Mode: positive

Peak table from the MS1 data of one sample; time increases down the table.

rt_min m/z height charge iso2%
15.47 577.550 2.8e1 - -
15.47 532.472 2.3e1 - -
15.47 518.468 1.6e1 - -
15.47 338.349 1.4e1 - -
15.47 217.108 1.2e1 - -
15.47 302.896 1.1e1 - -
15.47 512.509 3.3e1 - -
15.47 535.499 2.2e1 - -
15.47 215.127 1.3e1 - -
15.47 495.467 1.1e1 - -
15.48 616.581 4.2e1 - -
15.48 165.995 3.8e1 - -
15.48 471.333 3.7e1 - -
15.48 658.634 3.0e1 - -
15.48 649.637 2.6e1 - -
15.48 570.591 2.3e1 - -
15.48 670.612 1.8e1 - -
15.48 718.712 1.7e1 - -
15.48 640.683 1.1e1 - -
15.49 540.547 4.8e1 - -
15.49 650.661 3.8e1 - -
15.49 676.663 3.1e1 - -
15.49 644.616 2.9e1 - -
15.49 544.483 1.9e1 - -
15.49 480.466 1.9e1 - -
15.49 157.086 1.0e1 - -
15.50 622.626 5.1e1 - -
15.50 652.665 4.0e1 - -
15.50 605.587 2.8e1 - -
15.50 688.687 2.5e1 - -
15.50 508.261 1.5e1 - -
15.50 720.731 1.4e1 - -
15.51 284.909 2.7e1 - -
15.51 649.654 2.4e1 - -
15.51 656.627 2.3e1 - -
15.51 743.721 1.0e1 - -
15.52 586.534 3.7e1 - -
15.52 610.618 3.5e1 - -
15.52 619.595 3.0e1 - -
15.52 652.680 3.0e1 - -
15.52 691.698 1.9e1 - -
15.52 679.683 1.9e1 - -
15.52 659.622 1.8e1 - -
15.52 597.621 1.8e1 - -
15.52 665.670 1.6e1 - -
15.53 604.580 5.0e1 - -
15.53 582.594 4.4e1 - -
15.53 581.586 2.7e1 - -
15.53 468.456 2.1e1 - -
15.53 626.652 1.6e1 - -
15.53 486.501 1.5e1 - -
15.53 529.555 1.1e1 - -
15.53 608.605 5.5e1 - -
15.53 546.503 3.9e1 - -
15.53 636.647 3.9e1 - -
15.53 427.310 3.5e1 - -
15.53 629.575 1.9e1 - -
15.53 515.354 1.9e1 - -
15.53 527.548 1.9e1 - -
15.53 556.475 1.5e1 - -
15.53 472.482 1.1e1 - -
15.53 464.428 1.0e1 - -
15.54 624.639 4.2e1 - -
15.54 702.674 2.9e1 - -
15.54 527.536 2.0e1 - -
15.54 682.624 1.6e1 - -
15.54 657.612 1.3e1 - -
15.54 685.656 1.2e1 - -
15.55 642.598 3.2e1 - -
15.55 494.474 2.8e1 - -
15.55 103.960 1.9e1 - -
15.55 643.586 1.7e1 - -
15.55 717.705 1.4e1 - -
15.55 521.476 1.2e1 - -
15.56 548.517 4.5e1 - -
15.56 534.508 3.9e1 - -
15.56 510.497 3.6e1 - -
15.56 621.620 3.4e1 - -
15.56 593.577 3.2e1 - -
15.56 635.615 3.0e1 - -
15.56 591.566 2.9e1 - -
15.56 589.557 2.7e1 - -
15.56 532.487 2.7e1 - -
15.56 600.567 2.6e1 - -
15.56 686.652 2.2e1 - -
15.56 441.298 2.1e1 - -
15.56 528.548 2.0e1 - -
15.56 670.617 1.8e1 - -
15.56 687.654 1.8e1 - -
15.56 519.468 1.4e1 - -
15.57 511.510 2.3e1 - -
15.57 497.487 2.1e1 - -
15.57 598.632 1.9e1 - -
15.57 649.655 1.8e1 - -
15.57 504.451 1.8e1 - -
15.57 515.363 1.8e1 - -
15.57 587.526 1.6e1 - -
15.57 559.508 1.5e1 - -
15.57 530.473 1.4e1 - -
15.57 137.965 1.2e1 - -
15.57 531.275 1.0e1 - -
15.58 604.573 5.2e1 - -
15.58 574.535 4.8e1 - -
15.58 584.611 2.6e1 - -
15.58 686.674 2.4e1 - -
15.58 509.488 2.2e1 - -
15.58 556.583 2.2e1 - -
15.58 645.624 2.1e1 - -
15.58 339.260 1.4e1 - -
15.58 406.323 5.5e1 - -
15.58 608.616 5.2e1 - -
15.58 512.519 3.6e1 - -
15.58 674.669 2.8e1 - -
15.58 595.598 2.2e1 - -
15.58 569.587 2.0e1 - -
15.58 704.696 2.0e1 - -
15.58 927.237 1.7e1 - -
15.58 687.663 1.5e1 - -
15.58 671.637 1.1e1 - -
15.58 113.516 1.0e1 - -
15.59 614.564 3.8e1 1 -
15.59 146.981 2.8e1 - -
15.59 537.517 2.6e1 - -
15.59 518.469 2.3e1 - -
15.59 561.517 2.3e1 - -
15.59 470.474 1.8e1 - -
15.59 712.664 1.3e1 - -
15.59 109.521 1.2e1 - -
15.59 414.280 1.1e1 - -
15.59 149.021 9.3e0 - -
15.60 510.505 4.3e1 - -
15.60 567.570 4.2e1 - -
15.60 603.572 2.7e1 - -
15.60 647.634 2.3e1 - -
15.60 555.574 2.2e1 - -
15.60 617.587 1.9e1 - -
15.60 587.540 1.8e1 - -
15.60 101.967 1.6e1 - -
15.61 624.635 3.8e1 - -
15.61 581.587 2.9e1 - -
15.61 623.622 2.8e1 - -
15.61 541.554 2.5e1 - -
15.61 645.610 2.3e1 - -
15.62 560.522 4.7e1 - -
15.62 630.598 3.3e1 - -
15.62 523.508 2.5e1 - -
15.62 690.693 2.4e1 - -
15.62 702.683 2.4e1 - -
15.62 673.640 1.9e1 - -
15.62 102.129 1.6e1 - -
15.62 603.412 1.5e1 - -
15.63 676.678 3.9e1 - -
15.63 692.695 2.8e1 - -
15.63 663.664 2.6e1 - -
15.63 680.711 2.4e1 - -
15.63 136.021 1.5e1 - -
15.64 593.589 4.2e1 - -
15.64 688.672 2.8e1 - -
15.64 521.491 2.4e1 - -
15.64 661.461 1.7e1 - -
15.64 486.495 1.2e1 - -
15.64 414.264 9.9e0 - -
15.64 636.648 5.2e1 - -
15.64 496.491 3.1e1 - -
15.64 575.530 3.0e1 - -
15.64 611.631 2.7e1 - -
15.64 659.638 2.1e1 - -
15.64 117.960 1.5e1 - -
15.64 226.949 1.2e1 - -
15.65 520.484 3.9e1 - -
15.65 553.550 3.8e1 - -
15.65 628.579 3.2e1 - -
15.65 715.712 1.6e1 - -
15.65 559.363 1.5e1 - -
15.65 556.460 1.5e1 - -
15.65 217.105 1.2e1 - -
15.66 548.517 4.6e1 - -
15.66 600.553 3.6e1 - -
15.66 577.557 3.0e1 - -
15.66 556.582 2.3e1 - -
15.66 506.465 2.1e1 - -
15.66 229.139 1.8e1 - -
15.66 710.659 1.7e1 - -
15.66 455.277 1.0e1 - -
15.67 638.644 5.1e1 - -
15.67 581.574 3.4e1 - -
15.67 621.610 2.9e1 - -
15.67 684.659 2.7e1 1 -
15.67 535.508 2.5e1 - -
15.67 533.486 2.1e1 - -
15.67 627.573 1.9e1 - -
15.67 384.349 1.7e1 - -
15.67 113.518 1.2e1 - -
15.68 616.577 5.0e1 - -
15.68 338.343 4.9e1 - -
15.68 596.614 4.4e1 - -
15.68 702.692 2.3e1 - -
15.68 301.148 1.4e1 - -
15.68 655.593 1.3e1 - -
15.69 522.508 5.1e1 - -
15.69 624.642 4.8e1 - -
15.69 223.990 3.9e1 - -
15.69 560.515 3.8e1 - -
15.69 579.560 3.6e1 - -
15.69 674.661 3.6e1 1 -
15.69 142.993 2.6e1 - -
15.69 617.424 2.2e1 - -
15.69 527.540 2.2e1 - -
15.69 728.704 1.8e1 - -
15.69 117.964 1.4e1 - -
15.69 731.737 1.0e1 - -
15.69 694.728 2.6e1 - -
15.69 484.490 2.5e1 - -
15.69 584.598 1.7e1 - -
15.69 226.953 1.5e1 - -
15.69 738.687 1.1e1 - -
15.70 572.513 3.1e1 - -
15.70 692.704 2.8e1 - -
15.70 549.519 2.7e1 - -
15.70 514.528 2.3e1 - -
15.70 558.506 2.1e1 - -
15.70 643.598 1.6e1 - -
15.71 616.581 4.3e1 - -
15.71 542.561 2.9e1 - -
15.71 704.677 1.2e1 - -
15.71 483.476 1.1e1 - -
15.72 651.675 1.7e1 - -
15.73 674.669 3.6e1 - -
15.73 603.556 2.5e1 - -
15.73 484.480 2.3e1 - -
15.73 215.128 2.0e1 - -
15.73 691.681 1.9e1 - -
15.73 136.020 1.3e1 - -
15.74 650.649 4.5e1 - -
15.74 660.644 4.0e1 - -
15.74 494.469 3.0e1 - -
15.74 583.598 3.0e1 - -
15.74 589.550 2.7e1 - -
15.74 532.493 2.6e1 - -
15.74 568.444 2.4e1 - -
15.74 716.705 2.4e1 - -
15.74 670.640 2.3e1 - -
15.75 573.392 3.9e1 - -
15.75 637.643 3.5e1 - -
15.75 688.662 3.2e1 - -
15.75 642.589 3.1e1 - -
15.75 609.617 3.0e1 - -
15.75 621.629 2.6e1 - -
15.75 587.535 1.8e1 - -
15.75 730.728 1.7e1 - -
15.75 630.589 5.0e1 - -
15.75 555.572 3.1e1 - -
15.75 145.956 3.0e1 - -
15.75 573.402 2.8e1 - -
15.75 732.732 2.2e1 - -
15.75 715.198 1.9e1 - -
15.75 466.443 1.3e1 - -
15.75 100.962 1.2e1 - -
15.75 224.987 1.2e1 - -
15.75 486.512 1.0e1 - -
15.76 526.534 5.0e1 1 -
15.76 656.601 2.7e1 - -
15.76 700.684 2.4e1 - -
15.76 492.460 1.7e1 - -
15.76 185.111 1.3e1 - -
15.77 628.583 3.6e1 - -
15.77 633.609 3.1e1 - -
15.77 518.459 2.7e1 - -
15.77 704.706 2.6e1 - -
15.77 615.560 2.5e1 - -
15.77 677.654 2.3e1 - -
15.77 927.230 2.2e1 - -
15.77 273.169 2.1e1 - -
15.77 726.683 1.7e1 - -
15.77 507.273 1.5e1 - -
15.77 716.192 1.2e1 - -
15.78 540.550 5.3e1 1 -
15.78 546.497 3.5e1 - -
15.78 284.915 2.7e1 - -
15.78 559.513 1.6e1 - -
15.78 559.380 1.4e1 - -
15.78 621.431 1.3e1 - -
15.78 170.098 1.1e1 - -
15.79 593.579 4.3e1 - -
15.79 520.489 3.1e1 - -
15.79 182.192 1.5e1 - -
15.79 487.356 1.2e1 - -
15.79 157.088 1.0e1 - -
15.80 652.662 5.1e1 1 -
15.80 607.601 4.8e1 - -
15.80 567.568 4.7e1 - -
15.80 565.543 3.6e1 - -
15.80 688.678 3.4e1 - -
15.80 686.651 3.3e1 - -
15.80 589.544 3.0e1 - -
15.80 647.617 2.5e1 - -
15.80 640.568 2.1e1 - -
15.80 673.658 1.9e1 - -
15.80 574.526 5.1e1 - -
15.80 551.537 4.5e1 - -
15.80 529.376 4.2e1 - -
15.80 600.551 3.5e1 - -
15.80 555.561 3.4e1 - -
15.80 611.626 3.3e1 - -
15.80 514.538 1.7e1 - -
15.80 186.152 1.5e1 - -
15.81 496.484 3.7e1 - -
15.81 581.589 3.4e1 - -
15.81 642.590 3.4e1 - -
15.81 338.349 2.5e1 - -
15.81 427.301 2.5e1 - -
15.81 136.026 1.3e1 - -
15.82 649.655 3.6e1 - -
15.82 575.542 3.1e1 - -
15.82 506.477 2.3e1 - -
15.82 640.679 1.8e1 - -
15.82 470.474 1.5e1 - -
15.82 768.714 1.3e1 - -
15.83 548.519 5.1e1 - -
15.83 676.668 3.8e1 - -
15.83 666.680 3.4e1 - -
15.83 583.600 2.9e1 - -
15.83 617.574 2.7e1 - -
15.83 531.378 2.3e1 - -
15.83 601.538 2.3e1 - -
15.83 515.367 1.9e1 - -
15.83 703.700 1.6e1 - -
15.83 265.963 1.5e1 - -
15.83 313.903 1.0e1 - -
15.84 658.629 3.5e1 - -
15.84 663.654 2.9e1 - -
15.84 509.478 2.6e1 - -
15.84 612.638 2.5e1 - -
15.84 645.619 2.4e1 - -
15.84 673.648 2.0e1 - -
15.84 500.520 1.7e1 - -
15.84 443.335 1.1e1 - -
15.85 650.644 4.8e1 - -
15.85 614.564 3.7e1 - -
15.85 542.564 2.3e1 - -
15.85 513.505 1.4e1 - -
15.85 138.982 1.3e1 - -
15.85 505.459 1.2e1 - -
15.86 662.665 5.0e1 - -
15.86 508.483 4.1e1 - -
15.86 539.528 2.9e1 - -
15.86 685.643 2.1e1 - -
15.86 522.502 5.2e1 1 -
15.86 664.664 4.6e1 - -
15.86 635.636 3.2e1 - -
15.86 528.552 2.8e1 - -
15.86 716.704 2.6e1 - -
15.86 383.275 2.2e1 - -
15.86 273.165 2.0e1 - -
15.86 708.755 2.0e1 - -
15.87 485.344 5.4e1 - -
15.87 555.569 3.2e1 - -
15.87 413.268 3.0e1 - -
15.87 598.632 2.5e1 - -
15.87 718.721 2.2e1 - -
15.87 573.521 2.1e1 - -
15.87 714.695 2.1e1 2 -
15.87 514.526 2.0e1 - -
15.87 516.460 1.1e1 - -
15.87 603.406 1.0e1 - -
15.88 631.601 2.7e1 - -
15.88 706.712 2.5e1 - -
15.88 677.687 2.3e1 - -
15.88 640.580 2.2e1 - -
15.88 518.478 1.9e1 - -
15.88 487.362 1.9e1 - -
15.88 554.439 1.9e1 - -
15.88 500.516 1.7e1 - -
15.88 627.575 1.7e1 - -
15.89 644.605 3.9e1 - -
15.89 589.560 3.4e1 - -
15.89 598.621 3.2e1 - -
15.89 572.522 3.0e1 - -
15.89 226.956 2.7e1 - -
15.89 696.660 2.6e1 - -
15.89 530.467 1.7e1 - -
15.89 671.635 1.5e1 - -
15.90 638.658 5.3e1 1 -
15.90 569.577 4.2e1 - -
15.90 595.598 3.7e1 - -
15.90 182.965 3.6e1 - -
15.90 581.577 3.6e1 - -
15.90 621.609 3.6e1 - -
15.90 146.980 3.3e1 - -
15.90 484.496 3.2e1 - -
15.90 186.978 3.2e1 - -
15.90 642.601 3.1e1 - -
15.90 647.636 2.8e1 - -
15.90 629.582 2.2e1 - -
15.90 643.586 2.1e1 - -
15.90 544.488 1.7e1 - -
15.90 101.011 1.5e1 - -
15.90 507.280 1.4e1 - -
15.90 499.504 1.3e1 - -
15.91 596.613 5.4e1 - -
